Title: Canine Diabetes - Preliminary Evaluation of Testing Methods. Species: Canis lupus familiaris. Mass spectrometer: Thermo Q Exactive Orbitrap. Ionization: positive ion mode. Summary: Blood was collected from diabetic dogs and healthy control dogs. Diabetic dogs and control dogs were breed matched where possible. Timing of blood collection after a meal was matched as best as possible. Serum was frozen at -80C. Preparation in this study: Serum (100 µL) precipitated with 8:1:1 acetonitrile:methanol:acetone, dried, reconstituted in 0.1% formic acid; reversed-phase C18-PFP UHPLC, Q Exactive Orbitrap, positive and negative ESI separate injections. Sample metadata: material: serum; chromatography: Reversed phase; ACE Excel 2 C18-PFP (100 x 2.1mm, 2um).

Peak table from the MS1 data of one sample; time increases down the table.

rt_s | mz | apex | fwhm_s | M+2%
682 | 225.1954 | 3.8e5 | 2 | -
682 | 70.0124 | 5.6e5 | 8 | -
682 | 89.5066 | 1.0e6 | 1 | -
682 | 89.0080 | 2.6e5 | 1 | -
683 | 83.5167 | 1.8e5 | 1 | -
683 | 331.2469 | 2.6e5 | 3 | -
683 | 213.1591 | 2.4e5 | 2 | -
683 | 95.0438 | 2.8e5 | 12 | -
683 | 163.0930 | 1.6e5 | 2 | -
684 | 89.5066 | 1.1e6 | 1 | -
684 | 102.0079 | 2.4e5 | 2 | -
684 | 89.0081 | 2.6e5 | 2 | -
684 | 229.1217 | 3.3e5 | 2 | -
684 | 91.5044 | 4.8e5 | 2 | -
684 | 273.2528 | 3.4e5 | 12 | -
685 | 386.1376 | 3.0e5 | 2 | -
685 | 376.2009 | 2.7e5 | 3 | -
685 | 345.1105 | 2.0e5 | 3 | -
685 | 91.5044 | 4.6e5 | 1 | -
685 | 172.0455 | 3.9e5 | 2 | -
685 | 145.5299 | 3.5e5 | 2 | -
685 | 151.0346 | 3.2e5 | 4 | -
685 | 330.0750 | 2.4e5 | 2 | -
685 | 257.0800 | 2.4e5 | 2 | -
685 | 174.0437 | 2.3e5 | 2 | -
685 | 167.5374 | 2.2e5 | 2 | -
685 | 289.0486 | 1.8e5 | 2 | -
685 | 174.5461 | 1.7e5 | 2 | -
685 | 164.0599 | 9.9e5 | 2 | -
685 | 173.0460 | 5.2e5 | 2 | -
685 | 151.5326 | 3.7e5 | 2 | -
685 | 152.5328 | 3.2e5 | 2 | -
685 | 149.0593 | 3.1e5 | 2 | -
685 | 131.0490 | 2.5e5 | 2 | -
685 | 310.1014 | 2.5e5 | 2 | -
686 | 186.0545 | 7.8e5 | 2 | -
686 | 229.0489 | 6.5e5 | 2 | -
686 | 154.0334 | 6.1e5 | 2 | -
686 | 249.5620 | 4.3e5 | 2 | -
686 | 103.0539 | 2.9e5 | 2 | -
686 | 207.0539 | 2.7e5 | 2 | -
686 | 193.5725 | 2.6e5 | 2 | -
686 | 156.0708 | 2.4e5 | 2 | -
686 | 569.2161 | 2.0e5 | 2 | -
686 | 144.0483 | 1.9e5 | 3 | -
686 | 350.0897 | 1.7e5 | 3 | -
686 | 144.5632 | 1.7e5 | 2 | -
686 | 89.5065 | 7.8e5 | 1 | -
687 | 248.5543 | 3.1e5 | 2 | -
687 | 301.0742 | 4.0e5 | 2 | -
687 | 84.0637 | 8.8e5 | 6 | -
687 | 171.1374 | 2.4e5 | 8 | -
687 | 350.2063 | 2.7e5 | 2 | -
687 | 132.0804 | 2.3e5 | 2 | -
687 | 151.5251 | 2.2e5 | 2 | -
687 | 142.5386 | 2.2e5 | 2 | -
687 | 147.0675 | 1.9e5 | 2 | -
687 | 304.1407 | 1.7e5 | 2 | -
687 | 130.0647 | 1.2e6 | 2 | -
687 | 231.0758 | 8.6e5 | 2 | -
687 | 89.5066 | 8.2e5 | 1 | -
687 | 328.0593 | 4.6e5 | 2 | -
687 | 268.0595 | 4.0e5 | 2 | -
687 | 173.5387 | 3.3e5 | 2 | -
687 | 183.5652 | 3.2e5 | 2 | -
687 | 146.0597 | 2.8e5 | 3 | -
687 | 173.0361 | 2.7e5 | 2 | -
687 | 384.1216 | 2.1e5 | 2 | -
687 | 296.0908 | 1.8e5 | 2 | -
687 | 369.0860 | 1.6e5 | 2 | -
687 | 170.5395 | 1.6e5 | 2 | -
687 | 191.5510 | 1.6e5 | 2 | -
688 | 172.0382 | 6.6e5 | 2 | -
688 | 171.0379 | 5.7e5 | 2 | -
688 | 424.3257 | 2.7e5 | 5 | -
689 | 70.0124 | 5.1e5 | 2 | -
689 | 172.1691 | 4.9e5 | 2 | -
689 | 558.4207 | 1.7e5 | 8 | -
690 | 91.5044 | 5.3e5 | 4 | -
690 | 74.0600 | 7.2e5 | 98 | -
690 | 82.0221 | 4.9e5 | 4 | -
690 | 89.0080 | 3.3e5 | 1 | -
690 | 89.5066 | 1.0e6 | 3 | -
690 | 92.5223 | 2.6e5 | 5 | -
690 | 102.0626 | 1.8e5 | 3 | -
690 | 91.5044 | 6.1e5 | 1 | -
690 | 83.5168 | 2.0e5 | 3 | -
691 | 102.0063 | 2.8e5 | 10 | -
691 | 343.2945 | 2.6e5 | 2 | -
691 | 89.5066 | 1.0e6 | 1 | -
691 | 165.0906 | 7.5e5 | 2 | -
691 | 251.1268 | 1.7e5 | 3 | -
691 | 200.0827 | 6.1e5 | 2 | -
692 | 151.0750 | 3.4e5 | 4 | -
692 | 82.0221 | 5.0e5 | 3 | -
692 | 83.5168 | 1.8e5 | 3 | -
693 | 89.0081 | 3.2e5 | 4 | -
693 | 169.1582 | 3.2e5 | 4 | -
694 | 70.0124 | 5.2e5 | 4 | -
694 | 89.5066 | 1.1e6 | 3 | -
694 | 73.0646 | 2.0e5 | 1 | -
694 | 83.5167 | 1.8e5 | 1 | -
694 | 102.0603 | 2.5e5 | 6 | -
694 | 392.2267 | 1.7e5 | 2 | -
695 | 718.4510 | 5.6e5 | 2 | 12
696 | 70.0124 | 4.9e5 | 3 | -
696 | 273.1224 | 1.8e5 | 2 | -
696 | 89.5066 | 1.3e6 | 2 | -
696 | 311.2183 | 6.2e5 | 2 | -
696 | 184.6086 | 4.6e5 | 2 | -
696 | 89.0080 | 3.2e5 | 3 | -
696 | 92.5223 | 2.4e5 | 36 | -
696 | 164.0954 | 2.1e5 | 3 | -
696 | 73.0646 | 1.1e6 | 3 | -
696 | 82.0220 | 5.6e5 | 2 | -
697 | 405.3002 | 1.6e5 | 8 | -
697 | 514.3941 | 1.8e5 | 8 | -
698 | 169.1218 | 1.9e5 | 7 | -
698 | 348.2732 | 1.9e5 | 4 | -
698 | 295.2258 | 9.3e5 | 3 | -
698 | 70.0124 | 4.9e5 | 2 | -
699 | 82.0220 | 4.6e5 | 1 | -
699 | 206.1155 | 3.1e5 | 4 | -
699 | 316.2472 | 3.0e5 | 2 | -
699 | 89.5066 | 1.1e6 | 3 | -
699 | 140.0679 | 1.1e6 | 20 | -
699 | 89.0081 | 3.0e5 | 1 | -
700 | 313.2363 | 7.5e5 | 3 | -
700 | 91.5044 | 6.0e5 | 7 | -
700 | 226.1269 | 3.6e5 | 4 | -
700 | 213.5999 | 1.6e5 | 3 | -
700 | 348.2007 | 7.1e5 | 2 | -
700 | 83.5168 | 1.8e5 | 3 | -
700 | 353.1561 | 5.6e5 | 2 | -
700 | 89.0081 | 3.5e5 | 2 | -
700 | 113.0593 | 2.9e5 | 3 | -
700 | 225.1478 | 1.7e5 | 3 | -
700 | 82.0220 | 4.8e5 | 1 | -
700 | 470.3674 | 2.0e5 | 8 | -
701 | 102.0612 | 2.5e5 | 4 | -
701 | 89.5066 | 1.1e6 | 1 | -
702 | 500.3598 | 2.0e5 | 9 | -
703 | 82.0221 | 5.0e5 | 7 | -
703 | 83.5168 | 1.7e5 | 3 | -
703 | 70.0124 | 4.9e5 | 5 | -
704 | 89.5066 | 1.1e6 | 1 | -
704 | 83.5168 | 1.9e5 | 2 | -
705 | 95.0438 | 2.6e5 | 11 | -
705 | 660.4879 | 2.0e5 | 8 | -
705 | 478.3472 | 2.5e5 | 9 | -
705 | 319.1893 | 1.9e5 | 3 | -
706 | 70.0124 | 4.6e5 | 5 | -
706 | 89.5066 | 1.2e6 | 3 | -
706 | 89.0081 | 3.6e5 | 4 | -
707 | 213.1479 | 1.9e5 | 3 | -
707 | 102.0064 | 2.6e5 | 8 | -
707 | 89.0081 | 3.5e5 | 3 | -
708 | 113.0593 | 5.8e5 | 3 | -
708 | 304.1745 | 7.3e5 | 2 | -
709 | 89.5066 | 1.3e6 | 3 | -
709 | 456.3339 | 2.9e5 | 10 | -
710 | 82.0221 | 4.8e5 | 4 | -
710 | 426.3411 | 1.6e5 | 5 | -
710 | 89.0081 | 4.1e5 | 4 | -
710 | 573.4061 | 1.8e5 | 8 | -
710 | 185.1530 | 1.7e5 | 4 | -
711 | 99.0137 | 1.8e5 | 17 | -
712 | 209.1531 | 1.9e5 | 3 | -
712 | 434.3207 | 3.0e5 | 9 | -
712 | 616.4619 | 2.0e5 | 8 | -
712 | 551.3940 | 2.4e5 | 9 | -
712 | 227.1747 | 1.6e5 | 2 | -
713 | 89.5066 | 1.2e6 | 2 | -
713 | 83.5168 | 1.7e5 | 4 | -
713 | 188.0612 | 2.3e5 | 2 | -
714 | 214.0890 | 2.8e5 | 3 | -
714 | 95.0438 | 2.6e5 | 62 | -
714 | 102.0062 | 2.3e5 | 2 | -
715 | 482.3675 | 3.8e5 | 5 | -
715 | 529.8827 | 1.7e5 | 10 | -
715 | 91.5044 | 6.9e5 | 16 | -
715 | 89.0080 | 3.3e5 | 1 | -
715 | 82.0221 | 4.2e5 | 5 | -
716 | 83.5168 | 1.6e5 | 1 | -
717 | 572.4358 | 2.1e5 | 9 | -
717 | 412.3074 | 2.1e5 | 8 | -
717 | 89.5066 | 1.2e6 | 3 | -
717 | 102.0065 | 2.2e5 | 5 | -
718 | 529.3809 | 2.7e5 | 9 | -
718 | 169.1582 | 2.5e5 | 3 | -
718 | 507.8696 | 1.7e5 | 11 | -
719 | 762.5559 | 1.7e5 | 10 | -
720 | 89.5066 | 1.3e6 | 1 | -
720 | 89.0081 | 3.7e5 | 3 | -
721 | 624.4417 | 1.6e5 | 9 | -
721 | 83.5168 | 1.6e5 | 5 | -
721 | 89.5066 | 1.3e6 | 1 | -
721 | 99.0137 | 1.7e5 | 2 | -
721 | 70.0124 | 4.4e5 | 14 | -
721 | 507.3682 | 3.2e5 | 10 | -
